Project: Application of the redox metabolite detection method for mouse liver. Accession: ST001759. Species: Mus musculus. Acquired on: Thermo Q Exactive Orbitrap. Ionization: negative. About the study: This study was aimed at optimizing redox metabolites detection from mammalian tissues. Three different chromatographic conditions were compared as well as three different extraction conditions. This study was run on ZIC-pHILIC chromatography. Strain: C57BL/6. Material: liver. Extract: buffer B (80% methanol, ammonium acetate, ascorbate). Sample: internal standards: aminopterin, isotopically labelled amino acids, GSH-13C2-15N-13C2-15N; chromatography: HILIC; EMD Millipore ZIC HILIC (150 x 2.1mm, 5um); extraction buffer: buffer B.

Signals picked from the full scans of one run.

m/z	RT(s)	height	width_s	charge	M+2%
137.036	548	5.8e4	24	-	-
220.147	548	4.7e4	7	-	-
876.099	548	4.6e4	6	-	-
105.936	548	3.6e4	106	-	-
305.212	548	2.7e4	21	-	-
234.992	548	2.1e4	4	-	-
335.096	548	2.1e4	17	-	-
647.051	548	1.9e4	3	-	-
253.056	549	6.8e4	6	-	-
374.037	549	5.0e4	15	-	-
197.976	549	4.6e4	19	-	-
245.078	549	4.5e4	9	-	-
239.202	549	3.9e4	9	-	-
332.062	549	3.5e4	4	-	-
396.007	549	3.3e4	13	-	-
278.999	549	2.9e4	9	-	-
105.056	549	2.8e4	9	-	-
537.000	549	2.5e4	7	-	-
166.015	549	2.3e4	10	-	-
294.135	549	2.0e4	4	-	-
544.017	549	2.0e4	4	-	-
106.981	551	1.2e5	9	-	-
273.000	551	1.2e5	25	-	-
749.086	551	1.2e5	15	-	-
279.053	551	1.0e5	6	-	-
874.102	551	8.5e4	13	-	-
646.051	551	7.9e4	10	-	-
411.984	551	6.6e4	18	-	-
123.998	551	6.4e4	9	-	-
109.041	551	5.5e4	22	-	-
333.001	551	3.0e4	12	-	-
227.129	551	2.9e4	8	-	-
842.172	551	2.8e4	7	-	-
141.056	551	2.7e4	7	-	-
205.053	551	2.5e4	6	-	-
112.040	551	2.3e4	9	-	-
648.047	551	2.0e4	9	-	-
771.068	552	7.2e4	13	-	-
108.012	552	5.1e4	10	-	-
124.022	552	3.7e4	9	-	-
159.066	552	2.7e4	22	-	-
225.186	552	2.2e4	13	-	-
251.026	552	2.0e4	5	-	-
545.011	552	1.9e4	7	-	-
399.096	552	1.9e4	9	-	-
267.072	554	1.4e5	15	-	-
325.126	554	1.4e5	15	-	-
418.001	554	1.2e5	13	-	-
543.015	554	5.4e4	24	-	-
304.980	554	3.7e4	13	-	-
558.982	554	3.0e4	8	-	-
392.088	554	2.9e4	9	-	-
408.045	554	2.9e4	28	-	-
302.100	554	2.6e4	9	-	-
257.240	554	2.1e4	6	-	-
313.071	555	7.7e4	9	1	-
912.135	555	6.0e4	10	-	-
934.117	555	4.3e4	6	-	-
277.145	555	3.0e4	10	-	-
242.221	555	2.9e4	9	-	-
364.089	555	2.6e4	7	-	-
433.039	555	2.2e4	6	-	-
564.998	557	2.9e4	7	-	-
250.058	557	2.8e4	11	-	-
668.032	557	2.4e4	12	-	-
308.024	557	2.2e4	9	-	-
279.053	557	1.4e5	3	-	-
322.083	557	1.3e5	3	-	-
394.966	557	1.3e5	4	1	-
185.009	557	1.1e5	6	-	-
465.140	557	1.1e5	2	-	-
287.064	557	9.4e4	3	-	-
809.103	557	8.6e4	12	1	-
73.570	557	6.7e4	15	-	-
374.070	557	6.3e4	10	-	-
339.074	557	5.9e4	3	-	-
201.020	557	4.8e4	12	-	-
439.056	557	4.6e4	7	-	-
297.973	557	4.5e4	12	-	-
113.036	557	4.4e4	15	-	-
411.075	557	3.9e4	3	-	-
665.071	557	3.6e4	11	-	-
125.035	557	3.4e4	10	-	-
433.057	557	3.2e4	2	-	-
331.000	557	2.5e4	12	-	-
233.191	557	2.4e4	8	-	-
173.046	557	2.4e4	9	-	-
126.056	557	2.2e4	12	-	-
436.113	557	2.2e4	9	-	-
123.045	557	2.1e4	15	-	-
123.902	558	7.8e4	19	-	-
684.088	558	6.3e4	9	-	-
562.037	558	5.2e4	10	-	-
146.059	558	5.1e4	18	-	-
73.568	558	4.5e4	15	-	-
314.041	558	4.5e4	9	-	-
466.124	558	4.0e4	7	-	-
144.078	558	3.7e4	13	-	-
320.066	558	3.4e4	12	-	-
375.951	558	2.8e4	6	-	-
313.113	558	2.8e4	6	-	-
159.030	558	2.5e4	15	-	-
342.048	558	1.9e4	7	-	-
313.035	558	1.9e4	4	-	-
335.053	559	3.1e4	9	-	-
121.041	560	1.1e5	24	-	-
203.020	560	6.3e4	18	-	-
187.109	560	3.6e4	15	-	-
207.036	560	3.4e4	6	-	-
239.140	560	2.9e4	41	-	-
210.039	560	2.7e4	6	-	-
449.109	560	2.6e4	10	-	-
469.038	560	2.5e4	7	-	-
140.035	560	2.3e4	9	-	-
93.018	560	2.1e4	10	-	-
225.150	560	2.0e4	5	-	-
130.095	560	1.9e4	6	-	-
600.071	561	2.6e4	6	-	-
96.977	561	1.0e5	13	-	-
200.057	561	6.1e4	13	-	-
578.090	561	4.2e4	6	-	-
221.118	561	3.0e4	6	-	-
377.003	561	2.9e4	10	-	-
111.045	561	2.8e4	13	-	-
299.100	561	2.7e4	10	-	-
105.056	561	2.6e4	10	-	-
280.236	561	2.6e4	12	-	-
249.171	561	2.4e4	3	-	-
74.994	561	2.4e4	10	-	-
496.110	561	2.3e4	5	-	-
455.068	561	2.1e4	6	-	-
251.165	561	1.9e4	4	-	-
337.078	562	5.1e4	27	-	-
265.083	562	2.5e4	11	-	-
475.056	563	9.0e4	7	-	-
969.191	563	7.5e4	10	1	-
199.098	563	3.2e4	43	-	-
166.023	563	2.9e4	48	-	-
75.045	563	2.5e4	15	-	-
685.091	563	2.3e4	9	-	-
558.066	563	2.2e4	15	-	-
328.047	564	3.9e4	4	-	-
341.109	564	4.9e4	15	-	-
277.944	564	3.8e4	12	-	-
760.162	564	2.8e4	10	-	-
356.060	564	2.4e4	11	-	-
145.087	564	2.1e4	9	-	-
298.028	564	2.0e4	4	-	-
299.025	565	5.0e4	19	-	-
454.077	565	3.3e4	7	-	-
493.089	565	2.7e4	12	-	-
367.106	566	1.4e5	3	-	-
287.064	566	1.3e5	4	-	-
310.077	566	3.9e4	10	-	-
615.130	566	3.5e4	10	-	-
782.144	566	3.3e4	7	-	-
675.126	566	3.2e4	3	-	-
361.996	566	2.6e4	15	-	-
338.080	566	2.6e4	6	-	-
160.062	566	2.0e4	18	-	-
638.146	567	2.2e4	15	-	-
330.055	567	5.6e4	18	-	-
651.111	569	9.8e4	15	-	-
964.213	569	6.1e4	13	-	-
228.099	569	6.0e4	13	-	-
673.092	569	5.8e4	15	-	-
366.006	569	5.6e4	20	-	-
171.078	569	4.5e4	22	-	-
153.032	569	3.5e4	10	-	-
183.103	569	3.5e4	187	-	-
213.150	569	3.1e4	7	-	-
260.088	569	2.9e4	9	-	-
125.061	569	2.8e4	81	-	-
289.070	569	2.7e4	10	-	-
211.134	569	2.6e4	16	-	-
141.056	569	2.6e4	10	-	-
139.077	569	2.5e4	9	-	-
498.103	569	2.4e4	16	-	-
254.078	570	9.4e4	14	1	-
143.046	570	1.4e5	16	-	-
135.541	570	1.3e5	15	-	-
153.067	570	1.2e5	13	-	-
76.521	570	1.1e5	15	-	-
177.034	570	9.5e4	13	-	-
111.009	570	9.1e4	135	-	-
179.046	570	8.3e4	15	-	-
185.057	570	7.7e4	15	-	-
141.067	570	6.5e4	15	-	-
572.233	570	5.1e4	15	1	-
632.270	570	4.9e4	14	-	-
618.255	570	4.4e4	13	-	-
232.925	570	4.0e4	5	-	-
167.046	570	3.9e4	10	-	-
210.089	570	3.9e4	16	-	-
958.197	570	3.6e4	7	-	-
116.080	570	3.5e4	105	-	-
83.014	570	3.4e4	25	-	-
646.286	570	3.3e4	15	-	-
318.047	570	3.2e4	13	-	-
274.104	570	3.1e4	9	-	-
165.997	570	3.0e4	23	-	-
980.182	570	2.6e4	10	-	-
70.574	570	2.5e4	10	-	-
631.180	570	2.3e4	12	-	-
144.013	570	2.3e4	6	-	-
125.097	570	2.3e4	12	-	-
231.045	570	2.3e4	16	-	-
166.018	572	1.1e5	13	-	-
153.533	572	1.0e5	12	-	-
653.141	572	6.9e4	13	-	-
160.007	572	6.9e4	13	-	-
112.040	572	4.4e4	51	-	-
194.082	572	4.3e4	293	-	-
942.232	572	3.7e4	7	-	-
221.182	572	3.6e4	10	-	-
262.087	572	3.6e4	12	-	-
182.010	572	3.5e4	12	-	-
90.028	572	3.3e4	27	-	-
155.071	572	3.0e4	40	-	-
652.114	572	2.7e4	14	-	-
262.153	572	2.7e4	37	-	-
321.130	572	2.6e4	16	-	-
199.134	572	2.3e4	7	-	-
340.125	573	1.4e5	3	-	-
339.074	573	1.4e5	3	-	-
394.966	573	6.2e4	3	-	-
328.047	573	5.9e4	13	-	-
288.056	573	5.4e4	12	-	-
382.102	573	3.5e4	6	-	-
611.146	573	3.4e4	4	-	-
307.114	573	2.5e4	6	-	-
114.020	573	1.5e5	7	-	-
185.009	573	1.3e5	4	-	-
306.111	573	4.8e4	12	-	-
306.218	573	3.8e4	9	-	-
88.988	573	3.3e4	9	-	-
117.056	573	3.2e4	48	-	-
304.061	573	2.8e4	15	-	-
330.045	573	2.7e4	9	-	-
168.013	573	2.5e4	19	-	-
116.018	573	2.4e4	9	-	-
350.029	573	2.2e4	24	-	-
233.191	573	2.1e4	4	-	-
965.216	575	2.3e4	6	-	-
294.180	575	2.1e4	31	-	-
674.097	575	2.0e4	6	-	-
418.070	576	9.4e4	10	-	-
344.033	576	6.1e4	18	-	-
460.026	576	5.9e4	10	-	-
410.051	576	5.8e4	8	-	-
166.029	576	7.8e4	16	-	-
192.043	576	4.7e4	15	-	-
96.985	576	3.4e4	42	-	-
769.121	576	3.2e4	6	-	-
277.145	576	3.0e4	11	-	-
157.051	576	2.6e4	43	-	-
456.016	576	2.1e4	5	-	-
92.025	576	2.0e4	12	-	-
162.093	576	2.0e4	9	-	-
413.081	577	3.3e4	15	-	-
475.112	577	2.9e4	9	-	-
488.028	577	2.7e4	15	-	-
351.044	577	2.1e4	7	-	-
440.052	578	1.3e5	9	1	-
188.963	578	1.3e5	11	-	-
96.977	578	8.9e4	8	-	-
345.087	578	8.2e4	12	-	-
679.111	578	5.8e4	19	1	-
406.002	578	5.1e4	3	-	-
521.132	578	4.5e4	8	-	-
130.051	578	3.1e4	18	-	-
96.009	578	3.0e4	38	-	-
133.066	578	2.4e4	20	-	-
213.143	578	2.4e4	27	-	-
297.037	578	2.4e4	12	-	-
791.103	578	2.0e4	6	-	-
74.025	579	1.4e5	21	-	-
152.060	579	1.4e5	14	-	-
104.035	579	1.4e5	17	-	-
266.940	579	1.1e5	8	-	-
408.079	579	7.8e4	6	1	-
462.033	579	7.3e4	8	-	-
497.094	579	6.7e4	9	-	-
199.025	579	5.3e4	33	-	-
328.048	579	3.7e4	3	-	-
152.035	579	3.6e4	43	-	-
491.077	579	3.5e4	9	-	-
123.057	579	3.2e4	31	-	-
419.047	579	2.9e4	11	-	-
131.071	579	2.7e4	43	-	-
513.059	579	2.7e4	11	-	-
179.989	579	2.5e4	40	-	-
159.103	579	2.4e4	6	-	-
416.084	579	2.1e4	13	-	-
519.076	580	3.4e4	6	-	-
560.082	580	3.0e4	9	-	-
316.981	580	2.1e4	5	-	-
264.109	580	2.0e4	6	-	-
250.020	580	2.0e4	8	-	-
279.053	581	1.2e5	3	-	-
468.130	581	8.3e4	9	-	-
185.009	581	8.1e4	6	-	-
202.004	581	6.7e4	14	-	-
340.125	581	6.4e4	3	-	-
146.040	581	5.8e4	6	-	-
147.043	581	4.4e4	11	-	-
291.049	581	4.4e4	6	-	-
302.003	581	4.4e4	6	-	-
372.023	581	4.2e4	10	-	-
145.014	581	4.1e4	23	-	-
465.140	581	4.1e4	5	-	-
335.075	581	2.6e4	17	-	-
295.886	581	2.5e4	3	-	-
488.162	581	2.5e4	8	-	-
231.023	581	1.8e4	8	-	-
280.021	582	7.0e4	9	-	-
273.992	582	4.8e4	7	-	-
337.063	582	4.2e4	7	-	-
226.019	582	2.4e4	6	-	-
383.084	582	2.3e4	6	-	-
315.081	583	1.2e5	8	-	-
359.045	583	2.9e4	7	-	-
241.996	583	2.1e4	11	-	-
208.020	584	1.1e5	11	-	-
96.978	584	9.2e4	30	-	-
146.052	584	5.5e4	9	-	-
262.093	584	4.1e4	12	-	-
186.026	584	3.2e4	9	-	-
145.123	584	3.2e4	36	-	-
173.958	584	2.4e4	9	-	-
103.059	584	2.4e4	9	-	-
397.989	584	2.1e4	5	-	-
199.134	584	2.1e4	11	-	-
331.046	584	2.1e4	8	-	-
114.936	584	2.1e4	6	-	-
141.056	584	2.0e4	17	-	-
294.052	584	1.9e4	6	-	-
258.921	584	1.9e4	11	-	-
301.066	585	4.7e4	8	-	-
423.030	585	6.0e4	10	-	-
220.147	585	4.3e4	8	-	-
198.954	585	3.8e4	36	-	-
122.968	585	3.8e4	20	-	-
220.065	585	3.6e4	9	-	-
222.915	585	3.6e4	9	-	-
140.978	585	3.4e4	14	-	-
351.094	585	3.0e4	8	-	-
118.952	585	2.8e4	12	-	-
201.113	585	2.7e4	29	-	-
194.906	585	2.6e4	8	-	-
116.035	585	2.5e4	68	-	-
249.171	585	2.3e4	13	-	-
221.118	585	2.2e4	25	-	-
313.931	585	2.1e4	5	-	-
511.125	585	2.0e4	6	-	-
184.968	585	1.9e4	9	-	-
123.045	585	1.9e4	12	-	-
236.031	586	4.9e4	12	-	-
218.067	587	8.1e4	14	-	-
154.012	587	8.0e4	12	-	-
340.042	587	6.4e4	7	-	-
362.024	587	4.4e4	6	-	-
185.118	587	4.0e4	256	-	-
127.040	587	3.3e4	45	-	-
170.996	587	3.2e4	21	-	-
223.134	587	3.2e4	3	-	-
188.940	587	2.9e4	12	-	-
163.113	587	2.6e4	56	-	-
86.025	587	2.3e4	11	-	-
557.082	587	2.0e4	17	-	-
228.932	587	2.0e4	9	-	-
580.048	588	6.3e4	11	-	-
156.030	588	9.1e4	14	-	-
247.094	588	8.6e4	11	-	-
133.034	588	8.3e4	14	-	-
500.073	588	3.6e4	9	-	-
183.062	588	3.3e4	12	-	-
159.066	588	2.9e4	258	-	-
280.036	588	2.1e4	6	-	-
166.015	588	2.0e4	21	-	-
304.981	588	1.8e4	6	-	-
323.079	590	1.1e5	3	-	-
170.997	590	6.0e4	20	-	-
326.026	590	5.8e4	11	-	-
95.962	590	3.2e4	11	-	-
498.044	590	2.8e4	9	-	-
318.060	590	2.5e4	8	-	-
145.087	590	2.4e4	17	-	-
287.064	590	2.3e4	4	-	-
147.039	590	2.3e4	6	-	-
326.961	591	1.4e5	8	-	-
304.044	591	1.4e5	6	-	-
304.068	591	1.3e5	12	-	-
224.023	591	9.8e4	14	-	-
160.062	591	9.5e4	14	-	-
122.985	591	8.6e4	14	-	-
386.063	591	5.1e4	7	-	-
152.012	591	4.6e4	14	-	-
168.043	591	3.3e4	11	-	-
390.081	591	3.3e4	6	-	-
